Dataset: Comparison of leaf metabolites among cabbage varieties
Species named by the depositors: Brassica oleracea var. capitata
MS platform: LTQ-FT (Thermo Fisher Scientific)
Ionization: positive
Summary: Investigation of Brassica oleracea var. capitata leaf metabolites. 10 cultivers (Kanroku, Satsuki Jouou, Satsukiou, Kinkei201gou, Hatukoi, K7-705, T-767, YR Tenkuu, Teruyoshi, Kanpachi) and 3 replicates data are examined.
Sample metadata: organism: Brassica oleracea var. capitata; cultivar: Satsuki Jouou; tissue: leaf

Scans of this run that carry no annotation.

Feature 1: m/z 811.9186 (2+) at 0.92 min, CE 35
666.246 14
666.996 6
680.265 54
681.035 21
722.793 14
723.527 8
728.198 5
736.816 100
737.517 52
788.429 18
789.080 10
793.699 12
794.469 4
802.259 9
995.508 4
1065.545 4
1066.497 7
1164.535 7
1165.616 19
1166.575 8
1221.762 3
1222.646 8

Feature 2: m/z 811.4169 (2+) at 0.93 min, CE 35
666.353 11
680.206 41
681.013 15
722.768 15
723.482 6
727.931 5
736.338 25
736.972 100
738.009 6
788.292 15
789.116 10
793.316 6
793.999 9
801.835 4
994.560 4
1065.465 6
1066.499 6
1164.585 12
1165.536 17
1166.465 5
1221.531 5
1222.521 7

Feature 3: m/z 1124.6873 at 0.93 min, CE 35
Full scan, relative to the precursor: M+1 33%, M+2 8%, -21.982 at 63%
863.470 2
864.487 1
898.573 2
899.566 1
948.581 1
949.619 2
994.606 7
995.678 7
1037.654 3
1038.627 4
1061.669 1
1062.823 2
1065.703 98
1066.634 100
1067.636 2
1095.567 3
1096.678 4
1105.665 23
1106.653 25

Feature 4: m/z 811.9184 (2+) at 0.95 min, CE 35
666.331 16
667.040 8
680.206 61
681.025 46
722.757 9
723.464 11
728.149 6
736.748 100
737.387 88
738.032 24
788.697 32
794.140 13
802.205 10
995.392 6
1065.725 6
1066.546 10
1067.487 5
1164.544 11
1165.559 22
1166.559 20
1222.589 9
1223.648 7

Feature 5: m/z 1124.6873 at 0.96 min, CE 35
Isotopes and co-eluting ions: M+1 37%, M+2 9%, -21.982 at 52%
864.546 2
899.643 1
994.707 4
995.641 5
1037.618 2
1038.624 4
1062.702 2
1065.619 38
1066.628 100
1067.655 2
1095.591 1
1096.705 4
1105.672 9
1106.643 23

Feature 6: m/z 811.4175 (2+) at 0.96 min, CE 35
665.735 3
666.416 7
680.154 51
680.973 7
722.614 4
723.507 11
728.369 2
736.802 100
737.557 37
788.420 18
789.504 4
793.243 10
793.888 6
794.770 2
995.409 3
1065.586 5
1066.569 10
1164.452 7
1165.579 18
1166.637 5
1221.833 5
1222.700 4

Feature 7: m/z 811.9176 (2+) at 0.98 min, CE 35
666.240 11
666.987 4
679.896 12
680.557 47
681.448 6
723.076 17
728.123 8
736.754 100
737.523 46
788.565 25
789.534 4
793.372 5
794.000 10
802.184 9
995.431 4
1066.509 6
1164.568 7
1165.584 19
1166.545 8
1221.723 4
1222.635 7
1223.691 4

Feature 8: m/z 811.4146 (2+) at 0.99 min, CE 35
308.210 2
456.154 2
666.161 14
680.108 48
681.089 6
722.694 12
727.741 4
736.622 100
737.473 12
788.140 20
789.012 3
792.746 3
793.569 8
801.706 5
994.449 4
1065.427 7
1066.482 4
1164.552 17
1165.520 10
1166.597 3
1221.583 7
1222.514 5

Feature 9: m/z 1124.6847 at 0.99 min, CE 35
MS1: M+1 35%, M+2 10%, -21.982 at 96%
863.646 2
864.550 2
881.621 1
898.546 1
899.575 2
949.601 1
994.607 5
995.585 8
1037.591 3
1038.568 4
1061.794 1
1062.724 2
1065.615 80
1066.615 100
1067.612 2
1095.558 3
1096.545 4
1105.594 19
1106.609 25

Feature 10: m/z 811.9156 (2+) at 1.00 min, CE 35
666.165 8
666.844 3
680.209 29
680.973 23
722.731 6
723.613 9
728.356 4
737.033 100
737.951 8
788.711 15
789.380 4
793.800 8
794.534 3
802.229 5
995.562 3
1066.384 5
1067.396 3
1164.491 5
1165.543 11
1166.548 8
1222.616 5
1223.487 5

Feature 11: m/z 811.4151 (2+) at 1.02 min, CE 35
308.128 3
665.757 5
666.463 13
680.181 57
680.925 11
722.677 16
723.423 4
728.249 6
736.706 100
737.462 29
787.858 4
788.569 17
793.620 8
801.871 4
994.482 3
1065.555 7
1066.500 6
1164.486 12
1165.551 14
1166.580 4
1221.656 4
1222.611 7

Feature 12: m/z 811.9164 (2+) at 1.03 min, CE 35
666.224 14
667.041 6
679.989 20
680.618 48
681.537 5
722.642 4
723.274 13
728.530 4
736.771 100
737.543 47
788.581 24
793.668 9
794.422 4
802.244 8
995.510 4
1065.630 5
1066.597 7
1164.490 8
1165.560 22
1166.577 7
1221.729 4
1222.631 6

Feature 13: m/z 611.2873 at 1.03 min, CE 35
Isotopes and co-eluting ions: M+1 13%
195.074 14
196.123 7
236.183 7
237.261 4
365.236 6
366.225 12
367.242 3
368.236 5
369.246 9
397.335 47
398.302 92
399.291 16
435.343 4
436.233 6
437.201 15
448.357 53
449.275 100
450.241 17
578.208 31
579.348 8
592.330 3
593.229 4

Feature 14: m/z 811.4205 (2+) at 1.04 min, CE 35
666.100 12
666.941 3
680.063 48
681.007 8
722.390 7
723.129 8
727.692 5
736.612 100
737.447 17
788.141 21
788.996 3
793.185 8
794.048 3
801.750 5
994.410 4
1065.471 7
1066.500 4
1164.561 15
1165.528 10
1166.483 3
1221.545 7
1222.580 5

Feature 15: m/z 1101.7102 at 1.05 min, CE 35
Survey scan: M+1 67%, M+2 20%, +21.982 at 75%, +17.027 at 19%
339.228 4
357.234 2
391.215 3
485.300 17
486.267 7
504.452 4
536.369 2
598.315 4
607.248 11
632.288 4
647.218 26
665.224 100
745.418 3
833.585 3
875.538 2
891.364 6
892.391 3
970.485 4
988.560 6
1043.447 23
1073.659 2
1083.564 25

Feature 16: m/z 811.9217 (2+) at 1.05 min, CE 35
666.210 14
666.943 14
680.143 38
680.928 55
722.548 5
723.340 19
724.016 6
728.263 7
736.907 85
737.547 100
738.364 5
788.784 28
794.089 14
802.691 12
995.574 5
1066.533 9
1067.549 7
1164.495 6
1165.611 20
1166.525 17
1222.592 6
1223.606 8

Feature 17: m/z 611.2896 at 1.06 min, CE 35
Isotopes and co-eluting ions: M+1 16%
195.134 14
196.222 7
236.206 6
237.133 4
365.211 6
366.244 14
367.231 5
368.239 6
369.293 10
397.268 44
398.252 96
399.246 26
435.207 4
436.264 10
437.225 16
438.219 3
448.267 52
449.229 100
450.268 28
578.279 29
579.270 9
593.240 5

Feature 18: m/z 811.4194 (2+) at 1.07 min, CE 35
666.198 12
680.198 54
680.972 15
722.762 15
723.410 5
727.774 3
736.738 100
737.466 27
788.229 20
788.866 9
789.491 3
793.695 10
801.781 3
994.423 3
1065.613 5
1066.505 6
1164.539 11
1165.568 17
1166.634 6
1221.513 5
1222.621 8
1223.647 3

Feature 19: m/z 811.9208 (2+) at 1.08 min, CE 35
666.203 13
666.928 7
680.408 73
681.378 9
722.879 15
723.703 5
728.476 4
736.737 100
737.492 63
788.309 18
789.075 13
793.731 11
794.568 5
802.194 10
995.480 5
1065.474 4
1066.446 9
1164.523 8
1165.513 18
1166.529 10
1222.540 8
1223.558 4

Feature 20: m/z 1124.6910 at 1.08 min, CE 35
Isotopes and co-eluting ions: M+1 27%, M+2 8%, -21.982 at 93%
863.495 3
864.608 3
898.576 2
899.658 2
949.599 1
994.610 8
995.592 7
1037.624 3
1038.635 4
1061.662 1
1062.803 1
1065.686 98
1066.630 100
1067.611 2
1095.556 3
1096.613 5
1105.620 23
1106.631 27

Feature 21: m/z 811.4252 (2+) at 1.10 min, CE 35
666.226 16
679.869 11
680.486 53
681.345 4
722.971 14
727.775 5
728.512 6
736.732 100
737.599 38
788.263 16
788.996 9
793.563 13
801.942 4
995.472 4
1065.494 5
1066.406 6
1067.235 3
1164.544 11
1165.528 20
1166.487 8
1221.543 5
1222.513 11

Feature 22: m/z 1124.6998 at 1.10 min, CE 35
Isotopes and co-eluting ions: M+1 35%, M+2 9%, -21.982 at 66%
863.379 2
864.485 2
898.654 1
899.650 1
994.615 5
995.583 8
1037.774 2
1038.661 4
1062.677 1
1065.615 59
1066.623 100
1067.674 2
1095.612 2
1096.653 4
1105.666 14
1106.630 25

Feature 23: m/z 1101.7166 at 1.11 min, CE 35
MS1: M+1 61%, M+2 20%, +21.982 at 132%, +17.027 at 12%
339.233 6
357.131 3
372.243 2
391.216 4
485.289 17
486.269 8
504.324 4
514.283 4
536.259 3
598.336 3
607.348 12
632.371 3
647.333 26
665.319 100
745.295 3
834.347 3
891.490 4
892.391 6
970.329 5
988.335 3
1043.497 19
1083.496 32

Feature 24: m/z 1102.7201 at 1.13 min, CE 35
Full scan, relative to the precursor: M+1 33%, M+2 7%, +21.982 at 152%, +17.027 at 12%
339.317 9
340.263 3
485.365 17
486.225 17
487.260 5
504.211 6
514.372 4
607.348 8
608.375 5
633.396 5
647.222 20
648.318 28
665.274 69
666.288 100
834.474 4
892.452 10
893.365 6
971.366 8
989.589 4
1043.671 6
1044.436 34
1084.522 41

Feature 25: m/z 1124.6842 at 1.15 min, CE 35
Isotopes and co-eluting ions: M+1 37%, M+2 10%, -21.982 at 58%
863.479 3
864.573 2
898.616 2
899.611 1
948.627 1
949.571 1
994.507 8
995.604 6
1037.642 4
1038.758 4
1061.678 1
1062.746 2
1065.736 100
1066.622 99
1067.677 2
1095.641 4
1096.657 4
1105.674 22
1106.624 24

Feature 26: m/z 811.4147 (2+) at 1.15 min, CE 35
666.069 10
679.786 24
680.505 29
722.650 12
727.652 4
728.427 3
736.600 100
737.419 16
788.135 20
789.048 4
793.079 6
793.998 4
801.698 5
994.443 3
995.485 2
1065.462 7
1066.455 4
1164.530 15
1165.584 9
1166.636 3
1221.575 6
1222.551 5

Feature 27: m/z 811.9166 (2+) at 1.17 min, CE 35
665.874 4
666.560 15
680.232 56
681.061 24
722.821 12
723.521 8
727.988 6
736.767 100
737.558 55
788.558 32
789.575 4
793.646 13
794.475 7
802.511 8
995.441 6
1065.516 5
1066.513 8
1164.668 12
1165.597 21
1166.594 8
1222.501 7
1223.516 5

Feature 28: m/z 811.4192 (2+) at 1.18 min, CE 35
666.140 13
667.015 4
680.127 54
681.014 12
722.671 11
723.448 6
727.966 5
736.683 100
737.489 28
788.235 19
789.072 4
793.604 10
794.378 3
801.848 6
995.423 3
1065.457 7
1066.496 7
1164.537 12
1165.548 16
1166.573 5
1221.489 4
1222.554 8

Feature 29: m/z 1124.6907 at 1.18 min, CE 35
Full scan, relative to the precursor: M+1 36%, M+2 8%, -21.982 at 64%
863.511 2
864.513 2
898.490 2
899.569 1
994.530 7
995.624 6
1037.671 3
1038.615 4
1061.611 1
1062.695 2
1065.708 79
1066.644 100
1067.757 1
1095.614 3
1096.708 4
1105.646 17
1106.685 25

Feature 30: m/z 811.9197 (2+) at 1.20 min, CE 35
666.263 12
667.053 6
680.262 53
681.016 28
723.050 19
728.505 4
736.757 100
737.481 69
788.594 26
789.473 5
793.870 18
802.342 10
994.407 3
995.395 5
1065.485 5
1066.490 8
1067.457 5
1164.413 8
1165.592 25
1166.610 10
1222.551 10
1223.610 6

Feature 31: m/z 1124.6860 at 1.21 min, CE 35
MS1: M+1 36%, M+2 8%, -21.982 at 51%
863.566 2
864.555 2
898.623 1
899.526 2
949.734 1
994.678 5
995.676 7
1037.615 3
1038.697 3
1062.762 2
1065.628 51
1066.624 100
1067.565 2
1095.674 2
1096.668 3
1105.650 12
1106.636 26

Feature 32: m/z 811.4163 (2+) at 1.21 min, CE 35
308.309 3
456.255 3
666.073 12
680.120 49
680.940 9
722.350 5
723.207 10
727.715 6
736.617 100
737.505 21
787.908 10
788.608 12
793.667 8
802.068 5
994.388 4
1065.420 7
1066.491 5
1164.667 18
1165.585 11
1166.653 3
1221.571 7
1222.570 5

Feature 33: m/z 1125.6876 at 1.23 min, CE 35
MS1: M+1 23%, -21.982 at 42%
864.512 2
865.439 2
882.533 1
899.406 2
900.588 2
949.610 1
994.593 1
995.626 6
996.666 6
1038.583 3
1039.740 2
1062.665 1
1063.674 2
1066.618 100
1067.625 99
1068.305 1
1096.683 5
1097.638 4
1106.674 21
1107.645 26

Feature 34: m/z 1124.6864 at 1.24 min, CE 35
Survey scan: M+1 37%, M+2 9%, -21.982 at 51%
863.549 1
864.545 1
994.591 4
995.629 8
1037.936 2
1038.672 3
1062.708 2
1065.698 45
1066.678 100
1067.754 2
1095.590 1
1096.755 4
1105.814 12
1106.709 23

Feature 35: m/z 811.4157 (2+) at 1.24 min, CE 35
308.249 3
666.284 13
667.210 2
680.166 46
680.943 17
722.963 11
723.711 3
728.420 3
736.880 100
737.957 4
787.841 3
788.679 16
793.161 4
793.974 7
995.489 4
1065.544 4
1066.534 5
1164.478 8
1165.523 16
1166.579 4
1221.460 3
1222.447 8

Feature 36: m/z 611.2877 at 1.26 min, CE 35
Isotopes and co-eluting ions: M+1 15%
195.067 13
196.166 6
236.100 6
237.203 5
365.317 5
366.281 11
367.287 3
368.271 8
369.179 10
397.238 38
398.265 94
399.337 17
435.358 3
436.287 8
437.186 13
438.251 3
448.213 45
449.225 100
450.226 24
578.236 29
579.251 8
593.267 5

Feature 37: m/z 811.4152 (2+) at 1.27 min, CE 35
308.297 3
666.172 11
667.026 5
680.348 53
681.423 5
722.939 15
727.765 5
728.493 3
736.721 100
737.411 38
788.497 20
793.183 3
793.880 10
801.784 4
995.511 4
1065.619 6
1066.526 6
1164.543 9
1165.531 21
1166.679 4
1221.520 5
1222.586 6

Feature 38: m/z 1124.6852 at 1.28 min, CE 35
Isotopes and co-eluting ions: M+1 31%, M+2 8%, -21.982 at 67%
863.461 1
864.466 1
898.531 1
899.624 1
994.647 6
995.718 6
1037.541 2
1038.570 4
1062.831 1
1065.627 63
1066.627 100
1067.660 2
1095.573 2
1096.570 4
1105.644 15
1106.625 23

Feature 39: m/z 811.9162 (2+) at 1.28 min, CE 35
665.956 5
666.594 10
680.241 43
681.006 16
722.764 9
723.514 5
728.102 4
736.304 13
737.027 100
737.989 7
788.529 24
793.311 4
794.101 8
802.215 8
995.423 4
1065.447 4
1066.558 6
1067.530 3
1164.521 7
1165.555 18
1166.559 6
1222.540 7

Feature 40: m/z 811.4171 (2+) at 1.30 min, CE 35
666.110 13
679.836 26
680.481 31
722.351 5
723.068 11
727.772 4
736.631 100
737.452 19
788.152 15
788.963 4
793.118 6
793.837 5
801.822 5
994.414 3
995.517 3
1065.513 6
1066.484 5
1164.520 14
1165.565 10
1166.584 4
1221.557 5
1222.592 4

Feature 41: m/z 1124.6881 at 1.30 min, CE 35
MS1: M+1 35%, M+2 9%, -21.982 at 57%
863.373 2
864.628 3
899.677 2
949.620 1
994.509 4
995.673 7
1037.575 1
1038.540 5
1062.584 1
1065.694 49
1066.652 100
1067.687 3
1095.776 2
1096.645 4
1105.738 11
1106.650 26
1107.657 1

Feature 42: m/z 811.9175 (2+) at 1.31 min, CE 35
666.272 10
667.115 4
680.270 37
681.025 19
722.863 9
723.522 4
728.070 4
736.956 100
737.860 7
788.355 12
789.044 10
793.649 8
802.564 4
995.520 4
1065.498 4
1066.511 6
1067.522 3
1164.480 7
1165.529 15
1166.545 7
1221.732 3
1222.614 5

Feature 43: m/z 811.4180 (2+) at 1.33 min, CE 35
308.215 2
665.854 4
666.575 9
680.154 45
681.075 8
722.753 11
723.519 2
728.424 3
736.646 100
737.469 22
788.250 15
789.101 5
793.634 11
801.928 5
994.427 3
1065.548 6
1066.502 5
1164.559 11
1165.605 13
1166.532 5
1221.624 4
1222.604 6

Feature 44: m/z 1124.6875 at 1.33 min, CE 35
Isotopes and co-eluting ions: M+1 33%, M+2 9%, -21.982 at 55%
863.579 3
864.512 2
898.515 2
899.588 1
948.746 1
949.629 1
994.581 8
995.620 7
1037.737 4
1038.689 4
1061.768 1
1062.722 1
1065.639 93
1066.620 100
1067.566 2
1095.602 3
1096.545 4
1105.611 22
1106.630 27

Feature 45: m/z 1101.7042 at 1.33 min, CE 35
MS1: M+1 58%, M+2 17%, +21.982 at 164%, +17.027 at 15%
339.197 4
372.168 2
391.171 2
485.295 19
486.232 9
504.396 5
514.227 4
536.131 3
598.202 3
607.275 10
632.344 2
647.303 25
665.312 100
745.419 3
834.397 2
891.436 5
892.520 5
970.438 3
988.404 5
1043.413 20
1073.665 2
1083.636 26

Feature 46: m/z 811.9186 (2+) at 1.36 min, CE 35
308.202 4
665.837 5
666.550 19
680.196 62
680.947 46
723.104 20
728.511 7
736.763 100
737.514 99
788.647 31
789.493 7
793.775 11
794.514 9
802.495 8
1065.531 6
1066.542 10
1067.575 8
1164.561 11
1165.580 26
1166.567 11
1222.640 13
1223.663 6

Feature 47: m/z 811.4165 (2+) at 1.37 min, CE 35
666.159 9
680.187 45
680.807 14
681.450 3
722.664 8
723.365 6
728.103 8
736.727 100
737.396 20
737.996 5
788.249 17
789.010 6
793.532 16
794.413 3
801.899 4
995.620 3
1065.490 3
1066.526 5
1164.484 10
1165.521 18
1166.521 7
1222.839 7

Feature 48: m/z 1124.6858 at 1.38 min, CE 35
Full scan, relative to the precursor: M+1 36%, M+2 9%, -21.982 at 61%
863.476 2
864.449 2
898.536 1
899.576 1
948.681 1
949.665 2
994.588 7
995.721 8
1037.648 3
1038.635 4
1062.674 2
1065.616 75
1066.625 100
1067.690 3
1095.631 3
1096.737 5
1105.688 18
1106.639 25

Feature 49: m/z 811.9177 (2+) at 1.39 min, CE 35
666.279 13
667.073 6
680.201 40
680.984 26
722.830 13
723.572 4
728.606 4
736.779 100
737.535 44
788.579 22
789.478 6
793.616 10
794.377 4
802.180 9
1065.417 4
1066.464 8
1067.464 3
1164.495 8
1165.588 15
1166.560 8
1222.570 7
1223.586 4

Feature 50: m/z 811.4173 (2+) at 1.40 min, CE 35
308.092 4
456.216 3
666.217 14
666.920 5
680.214 53
681.021 18
722.751 12
728.038 4
736.755 100
737.472 35
788.413 26
793.046 3
794.027 6
802.071 3
995.536 6
1065.411 5
1066.453 7
1164.444 8
1165.525 18
1166.573 7
1221.567 2
1222.612 9

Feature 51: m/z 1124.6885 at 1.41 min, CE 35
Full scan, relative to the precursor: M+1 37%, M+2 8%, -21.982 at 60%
863.460 2
864.460 2
898.494 1
899.571 2
948.683 1
949.682 1
994.533 5
995.576 6
1037.792 3
1038.773 3
1061.876 1
1062.835 2
1065.626 70
1066.602 100
1067.706 2
1095.622 2
1096.755 3
1105.643 17
1106.586 27

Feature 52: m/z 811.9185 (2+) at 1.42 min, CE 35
666.266 8
666.963 4
680.219 32
680.924 13
681.540 5
722.780 9
723.557 5
736.967 100
737.932 9
788.531 16
789.451 3
793.937 4
794.541 3
802.296 6
995.459 3
1066.507 6
1164.687 8
1165.547 12
1166.541 7
1221.758 3
1222.574 4
1223.525 3

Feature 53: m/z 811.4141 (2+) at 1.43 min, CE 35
439.168 4
666.173 9
679.759 9
680.387 44
681.413 4
722.723 13
723.433 5
728.040 4
736.770 100
737.456 30
788.279 15
788.981 9
793.607 10
794.531 4
802.137 5
995.564 6
1065.508 4
1066.541 7
1164.601 10
1165.533 18
1166.566 6
1222.514 6

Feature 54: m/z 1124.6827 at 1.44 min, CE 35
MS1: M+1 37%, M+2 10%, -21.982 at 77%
863.484 2
864.595 2
898.558 2
899.599 1
948.485 1
949.504 1
994.593 6
995.566 6
1037.572 3
1038.671 3
1061.613 1
1062.702 1
1065.656 87
1066.644 100
1067.630 2
1095.715 3
1096.706 3
1105.658 18
1106.660 27

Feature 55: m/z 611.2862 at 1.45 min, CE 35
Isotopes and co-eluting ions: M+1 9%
195.167 12
196.225 5
236.168 5
237.200 3
365.250 6
366.253 11
367.309 4
368.334 5
369.291 9
397.330 35
398.321 83
399.290 21
435.315 3
436.375 7
437.260 13
438.291 3
448.256 42
449.239 100
450.182 24
578.280 27
579.267 9
593.326 5

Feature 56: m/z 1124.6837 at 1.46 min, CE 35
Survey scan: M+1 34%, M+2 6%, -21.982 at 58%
863.506 2
864.643 2
898.558 1
899.535 1
912.412 1
949.672 1
994.600 5
995.629 7
1037.641 2
1038.612 3
1061.743 1
1062.743 2
1065.635 68
1066.614 100
1067.490 3
1095.621 2
1096.702 3
1105.599 14
1106.615 26

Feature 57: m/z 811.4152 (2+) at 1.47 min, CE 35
439.190 3
666.152 11
680.155 55
681.058 17
722.830 18
723.679 3
727.714 4
728.712 4
736.703 100
737.533 30
788.444 22
793.536 7
794.320 5
802.031 4
994.445 3
1065.709 7
1066.526 5
1164.572 13
1165.569 14
1166.550 5
1221.610 5
1222.478 7

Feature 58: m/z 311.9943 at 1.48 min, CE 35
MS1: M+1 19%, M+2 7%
177.008 5
179.040 3
180.129 2
182.158 3
204.068 19
204.933 1
206.055 10
208.093 2
209.255 4
210.171 6
211.147 7
227.036 2
242.043 2
244.101 1
245.023 3
246.082 55
247.109 14
248.065 30
249.047 6
269.994 54
283.915 100

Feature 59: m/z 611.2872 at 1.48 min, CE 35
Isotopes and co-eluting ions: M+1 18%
195.062 12
196.137 6
236.225 6
237.246 3
365.299 5
366.241 10
367.286 4
368.247 5
369.294 9
397.247 40
398.260 83
399.214 15
436.200 7
437.187 12
438.312 3
448.257 39
449.250 100
450.298 19
578.231 31
579.284 7
592.242 3
593.271 3

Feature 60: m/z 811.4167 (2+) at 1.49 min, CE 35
308.281 4
665.733 4
666.450 15
680.263 50
680.968 14
722.809 15
723.458 6
728.126 7
736.781 100
737.523 31
788.336 20
789.051 5
793.651 12
794.332 4
995.446 4
1065.393 3
1066.466 10
1164.690 11
1165.589 20
1166.541 5
1221.577 3
1222.669 8

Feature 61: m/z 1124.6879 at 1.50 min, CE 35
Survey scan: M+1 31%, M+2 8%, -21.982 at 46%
863.543 2
864.529 2
898.598 2
899.657 2
948.763 1
994.584 8
995.679 6
1037.685 3
1038.665 4
1061.573 1
1062.666 2
1065.681 100
1066.641 96
1067.652 2
1095.630 3
1096.656 4
1105.674 24
1106.674 25

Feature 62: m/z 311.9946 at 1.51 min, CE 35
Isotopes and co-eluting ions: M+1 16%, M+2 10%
177.013 5
179.032 3
182.162 2
204.055 19
204.979 2
206.063 11
208.178 3
209.062 4
210.124 5
211.111 6
218.114 2
227.057 2
241.998 3
245.012 3
246.021 58
247.064 13
247.999 33
249.087 5
269.866 57
282.111 2
283.208 16
284.056 100

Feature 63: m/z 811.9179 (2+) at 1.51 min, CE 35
666.292 11
667.034 6
679.967 14
680.638 63
723.011 17
728.177 7
736.780 100
737.523 47
788.516 25
789.337 4
793.701 9
801.931 3
802.616 5
995.418 5
1065.514 5
1066.488 8
1164.501 7
1165.505 19
1166.577 7
1221.573 4
1222.613 9
1223.571 3
